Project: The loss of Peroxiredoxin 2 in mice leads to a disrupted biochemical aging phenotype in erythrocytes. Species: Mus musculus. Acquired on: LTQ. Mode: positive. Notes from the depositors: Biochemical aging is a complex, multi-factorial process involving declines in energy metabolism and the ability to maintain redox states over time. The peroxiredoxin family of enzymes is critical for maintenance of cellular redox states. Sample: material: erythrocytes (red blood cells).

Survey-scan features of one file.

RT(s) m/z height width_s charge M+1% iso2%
305 291.2 7.5e4 2 - - -
305 448.3 7.2e4 2 - - -
305 454.1 7.2e4 3 - - -
306 431.9 3.3e6 2 1 25 5
306 437.2 6.1e5 2 1 25 6
306 474.0 2.3e5 2 1 32 11
306 845.6 1.7e5 2 - - -
306 850.8 1.6e5 2 - - -
306 446.1 1.1e5 2 - - -
306 854.6 8.9e4 1 - - -
306 234.0 1.1e5 4 - - -
306 239.2 9.0e4 2 - - -
307 400.4 1.3e6 2 1 29 6
307 426.4 4.9e5 1 1 33 -
307 416.1 3.2e5 2 - - -
307 251.1 1.2e5 2 - - -
307 422.2 1.1e5 2 - - -
307 415.1 9.0e4 2 - - -
307 330.1 8.7e4 2 1 34 -
307 394.4 7.8e4 6 - - -
307 417.1 4.9e5 2 1 26 -
307 421.2 9.0e4 2 - - -
307 423.2 8.9e4 2 - - -
307 435.0 8.3e4 6 - - -
307 399.3 7.7e4 3 - - -
307 440.3 6.0e4 2 - - -
308 435.8 6.9e4 5 - - -
308 430.4 7.8e4 2 - - -
309 261.9 3.3e6 2 1 15 2
309 245.0 1.0e6 1 - - -
309 267.2 7.1e5 2 1 15 -
309 510.7 2.1e5 2 1 29 -
309 684.8 1.5e5 2 - - -
309 316.1 1.3e5 2 - - -
309 216.1 1.1e5 3 - - -
309 388.3 6.0e4 2 - - -
309 258.1 5.9e4 3 - - -
309 362.0 1.4e5 3 1 34 -
309 367.3 1.1e5 2 - - -
309 244.2 7.6e4 4 - - -
